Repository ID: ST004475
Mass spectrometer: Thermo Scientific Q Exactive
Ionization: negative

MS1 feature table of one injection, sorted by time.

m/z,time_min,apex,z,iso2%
104.021,1.30,3.3e5,-,-
143.991,1.30,3.1e5,-,-
157.051,1.30,3.0e5,-,-
169.850,1.30,2.8e5,-,-
148.906,1.30,2.7e5,-,-
99.009,1.30,2.4e5,-,-
191.092,1.30,2.3e5,-,-
93.035,1.30,2.3e5,-,-
112.041,1.30,2.1e5,-,-
181.009,1.30,2.0e5,-,-
116.035,1.30,1.6e5,-,-
72.993,1.30,1.4e5,-,-
112.999,1.30,1.4e5,-,-
130.051,1.30,1.4e5,-,-
180.813,1.30,1.3e5,-,-
261.134,1.30,1.2e5,-,-
456.182,1.30,1.2e5,-,-
204.970,1.30,1.1e5,-,-
219.124,1.30,1.0e5,-,-
219.007,1.30,9.2e4,-,-
171.848,1.30,8.9e4,-,-
412.192,1.30,8.3e4,-,-
118.030,1.30,7.7e4,-,-
155.108,1.30,7.4e4,-,-
249.027,1.30,7.3e4,-,-
153.031,1.30,6.7e4,-,-
143.915,1.31,3.6e5,-,-
114.936,1.31,3.5e5,-,-
176.817,1.31,3.5e5,-,-
129.019,1.31,3.1e5,-,-
157.872,1.31,3.0e5,-,-
173.082,1.31,2.8e5,-,-
115.004,1.31,2.5e5,-,-
187.061,1.31,2.3e5,-,-
167.851,1.31,1.8e5,-,-
139.020,1.31,1.6e5,-,-
260.122,1.31,1.5e5,-,-
164.035,1.31,1.4e5,-,-
124.052,1.31,1.3e5,-,-
328.984,1.31,1.1e5,-,-
180.813,1.31,9.3e4,-,-
153.017,1.31,9.0e4,-,-
163.040,1.31,8.5e4,-,-
110.025,1.31,8.5e4,-,-
168.066,1.31,8.1e4,-,-
203.056,1.31,7.6e4,-,-
283.029,1.31,7.5e4,-,-
133.992,1.31,6.4e4,-,-
175.061,1.32,3.6e5,-,-
98.025,1.32,3.4e5,-,-
133.051,1.32,1.9e5,-,-
189.077,1.32,1.8e5,-,-
220.996,1.32,1.6e5,-,-
122.025,1.32,1.5e5,-,-
239.033,1.32,1.3e5,-,-
172.098,1.32,1.2e5,-,-
235.119,1.32,1.0e5,-,-
146.025,1.32,9.4e4,-,-
246.008,1.32,7.8e4,-,-
122.061,1.32,6.3e4,-,-
127.040,1.33,3.4e5,-,-
94.972,1.33,2.4e5,-,-
147.066,1.33,2.4e5,-,-
145.087,1.33,1.9e5,-,-
116.935,1.33,1.6e5,-,-
202.026,1.33,1.2e5,-,-
90.028,1.33,1.1e5,-,-
125.061,1.33,1.1e5,-,-
111.009,1.33,9.0e4,-,-
175.097,1.33,7.9e4,-,-
186.113,1.33,7.5e4,-,-
140.072,1.33,7.3e4,-,-
142.051,1.33,7.3e4,-,-
108.022,1.33,7.2e4,-,-
189.008,1.33,5.8e4,-,-
217.105,1.33,5.6e4,-,-
454.188,1.34,3.1e5,-,-
117.019,1.34,2.5e5,-,-
219.087,1.34,2.2e5,-,-
158.082,1.34,1.5e5,-,-
82.954,1.34,1.3e5,-,-
164.042,1.34,1.2e5,-,-
135.971,1.34,1.1e5,-,-
142.917,1.34,8.0e4,-,-
153.092,1.34,7.9e4,-,-
178.051,1.34,7.2e4,-,-
92.034,1.34,6.3e4,-,-
113.025,1.35,3.0e5,-,-
232.975,1.35,9.3e4,-,-
130.944,1.35,7.4e4,-,-
263.114,1.35,6.8e4,-,-
211.098,1.35,6.7e4,-,-
215.165,1.35,6.7e4,-,-
166.051,1.35,6.6e4,-,-
140.036,1.35,6.2e4,-,-
216.106,1.35,5.8e4,-,-
100.926,1.35,4.7e4,-,-
202.091,1.36,2.7e5,-,-
100.946,1.36,2.7e5,-,-
200.986,1.36,1.8e5,-,-
172.040,1.36,1.3e5,-,-
166.014,1.36,1.1e5,-,-
126.936,1.36,1.0e5,-,-
152.035,1.36,7.4e4,-,-
449.198,1.36,5.7e4,-,-
119.947,1.37,1.6e5,-,-
243.992,1.37,7.9e4,-,-
443.247,1.37,5.9e4,-,-
144.045,1.38,2.9e5,-,-
283.080,1.38,2.8e5,-,-
138.860,1.38,2.0e5,-,-
115.921,1.38,1.6e5,-,-
429.166,1.38,1.2e5,-,-
83.001,1.38,9.6e4,-,-
169.017,1.38,6.4e4,-,-
285.028,1.38,6.1e4,-,-
76.012,1.38,5.9e4,-,-
124.040,1.38,5.5e4,-,-
84.022,1.38,5.0e4,-,-
189.861,1.39,3.6e5,-,-
427.169,1.39,3.6e5,-,-
191.859,1.39,2.2e5,-,-
410.222,1.39,1.5e5,-,-
277.015,1.39,1.3e5,-,-
409.253,1.39,1.1e5,-,-
191.857,1.39,1.0e5,-,-
143.868,1.39,9.2e4,-,-
427.032,1.39,7.4e4,-,-
239.013,1.39,6.0e4,-,-
278.995,1.40,1.4e5,-,-
353.014,1.40,1.3e5,-,-
654.302,1.40,1.1e5,-,-
449.173,1.40,1.0e5,-,-
268.801,1.40,6.8e4,-,-
626.271,1.40,6.6e4,-,-
437.284,1.40,5.8e4,-,-
157.863,1.41,2.5e5,-,-
171.831,1.41,1.9e5,-,-
127.874,1.41,1.8e5,-,-
199.714,1.41,1.4e5,-,-
183.005,1.41,1.3e5,-,-
96.939,1.41,7.3e4,-,-
188.035,1.41,6.1e4,-,-
136.862,1.42,3.1e5,-,-
154.869,1.42,3.0e5,-,-
84.028,1.42,2.2e5,-,-
176.836,1.42,2.1e5,-,-
173.829,1.42,1.6e5,-,-
314.975,1.42,1.3e5,-,-
179.842,1.42,6.7e4,-,-
175.840,1.42,6.6e4,-,-
205.072,1.42,6.1e4,-,-
241.012,1.42,5.8e4,-,-
102.028,1.42,5.6e4,-,-
280.992,1.42,5.2e4,-,-
156.866,1.42,1.9e5,-,-
199.895,1.42,1.4e5,-,-
151.874,1.42,1.2e5,-,-
129.871,1.42,1.1e5,-,-
194.956,1.42,1.1e5,-,-
514.284,1.42,8.7e4,-,-
182.046,1.42,6.4e4,-,-
212.927,1.42,6.1e4,-,-
443.164,1.42,5.7e4,-,-
865.578,1.42,5.5e4,-,-
158.847,1.43,3.1e5,-,-
137.892,1.43,2.4e5,-,-
192.049,1.43,2.1e5,-,-
221.852,1.43,1.4e5,-,-
152.884,1.43,1.2e5,-,-
428.172,1.43,8.8e4,-,-
173.004,1.43,8.4e4,-,-
138.890,1.43,6.9e4,-,-
319.140,1.43,6.5e4,-,-
214.988,1.43,6.4e4,-,-
193.108,1.43,5.8e4,-,-
145.865,1.43,5.1e4,-,-
162.773,1.43,5.0e4,-,-
86.997,1.43,4.7e4,-,-
273.098,1.43,4.5e4,-,-
333.091,1.44,2.4e5,-,-
210.931,1.44,2.0e5,-,-
219.855,1.44,1.3e5,-,-
161.046,1.44,1.2e5,-,-
369.068,1.44,9.6e4,-,-
150.887,1.44,8.7e4,-,-
182.010,1.44,8.0e4,-,-
866.592,1.44,7.7e4,-,-
180.860,1.44,5.9e4,-,-
162.906,1.44,5.8e4,-,-
170.911,1.45,8.7e4,-,-
817.579,1.45,8.3e4,-,-
105.961,1.45,5.7e4,-,-
88.015,1.45,4.7e4,-,-
122.061,1.45,4.4e4,-,-
117.976,1.45,4.0e4,-,-
186.887,1.46,6.5e4,-,-
139.040,1.46,4.6e4,-,-
171.020,1.46,3.7e4,-,-
162.775,1.46,3.6e4,-,-
